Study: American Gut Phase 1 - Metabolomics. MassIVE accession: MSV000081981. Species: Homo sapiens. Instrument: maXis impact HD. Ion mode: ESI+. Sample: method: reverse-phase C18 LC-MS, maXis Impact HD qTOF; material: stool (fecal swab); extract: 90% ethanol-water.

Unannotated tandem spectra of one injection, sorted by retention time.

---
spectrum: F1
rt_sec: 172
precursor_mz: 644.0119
mz_values: [150.1299,290.9212,332.9420,366.8651,468.8761,505.1052,556.8768,562.0169,602.0184,613.3235,637.9718,640.9958,641.5015,644.0123]
intensity_values: [9.37,8.26,8.81,8.81,8.26,8.26,8.26,10.74,25.90,8.54,12.40,35.82,9.09,100.00]

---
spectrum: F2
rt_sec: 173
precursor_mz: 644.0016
mz_values: [315.1544,335.1411,413.9843,459.6915,521.7094,561.9908,582.0112,593.4091,602.0174,623.0558,641.0052,641.5104,641.9975,644.0109]
intensity_values: [4.90,5.34,4.60,5.64,5.19,5.64,6.82,4.60,5.04,4.90,29.98,7.86,10.98,100.00]

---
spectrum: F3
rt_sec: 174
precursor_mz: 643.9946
mz_values: [151.0373,174.9964,314.0121,331.9289,519.9934,522.4421,543.8907,582.0200,602.0134,603.0521,637.8698,638.9400,641.0095,641.4955]
intensity_values: [16.54,17.27,28.77,23.74,17.27,23.01,31.66,20.14,81.25,21.58,18.70,19.41,100.00,41.73]

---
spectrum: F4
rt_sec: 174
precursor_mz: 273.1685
mz_values: [80.9456,104.9182,132.9204,135.0453,143.0535,154.9836,170.1360,174.8786,175.9006,177.0192,218.1118,219.9028,226.9418,273.1674]
intensity_values: [4.98,5.45,6.87,8.29,8.06,4.98,6.16,7.58,6.16,5.45,8.06,5.21,7.35,100.00]

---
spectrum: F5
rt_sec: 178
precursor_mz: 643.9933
mz_values: [114.9160,149.0554,203.0331,205.9608,254.9207,272.9182,324.0189,373.9596,444.3250,566.0270,602.0243,640.9958,641.5110,641.9955]
intensity_values: [16.13,16.77,16.13,16.13,16.77,17.42,25.17,31.62,18.07,17.42,40.64,100.00,25.81,30.96]

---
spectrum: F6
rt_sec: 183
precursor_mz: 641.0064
mz_values: [117.0725,178.8880,309.0018,414.4481,488.5193,526.9860,536.9357,562.0168,570.9269,582.0291,589.0827,592.9178,602.0320,641.0043]
intensity_values: [21.77,14.50,15.54,18.65,15.54,16.06,16.06,21.24,24.87,20.20,17.61,23.32,19.17,100.00]

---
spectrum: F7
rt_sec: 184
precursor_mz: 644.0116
mz_values: [268.9912,413.2560,427.8762,467.4602,534.4641,538.0132,542.0103,582.0199,602.0181,622.0537,641.0104,641.5055,642.0018,644.0110]
intensity_values: [7.31,5.70,6.06,5.88,7.67,5.70,5.53,6.24,5.35,6.41,31.20,10.34,10.88,100.00]

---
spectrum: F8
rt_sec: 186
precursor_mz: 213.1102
mz_values: [84.9577,124.0136,125.9886,139.1077,145.0410,152.1037,152.1352,156.9957,171.0157,176.9931,195.1199,201.0706,213.1105]
intensity_values: [7.94,8.44,13.65,5.95,4.71,6.45,5.46,4.96,4.22,5.95,18.36,5.46,100.00]

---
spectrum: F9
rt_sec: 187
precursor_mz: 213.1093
mz_values: [84.9623,85.0636,117.0719,131.9328,149.9412,154.9428,171.0003,188.9690,191.9204,191.9791,195.0092,195.0586,195.7978,213.1108]
intensity_values: [14.53,7.02,6.54,6.05,15.01,6.29,6.05,6.54,7.26,8.47,8.96,6.78,6.54,100.00]

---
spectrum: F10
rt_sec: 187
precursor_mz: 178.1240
mz_values: [91.0576,103.0393,119.0487,120.0513,131.0030,132.9591,137.9573,149.0237,178.1219]
intensity_values: [14.99,8.84,11.79,5.40,13.27,7.62,6.88,6.88,100.00]

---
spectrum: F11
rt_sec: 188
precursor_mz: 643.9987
mz_values: [142.0015,263.9531,311.1881,406.9118,419.9300,443.0360,471.7750,509.9696,602.0273,603.0322,635.9741,637.8436,641.0146,641.9662]
intensity_values: [11.74,10.60,10.23,12.50,15.15,9.47,9.47,13.25,49.24,11.36,10.23,9.85,100.00,10.98]

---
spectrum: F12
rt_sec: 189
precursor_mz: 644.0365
mz_values: [167.9418,214.0197,310.9779,331.2139,331.9468,358.8657,394.9677,447.3337,455.9972,562.0162,602.0305,615.4807,637.9706,640.9897]
intensity_values: [40.59,40.59,46.40,47.85,40.59,42.05,60.89,42.05,40.59,43.50,100.00,44.95,43.50,50.73]
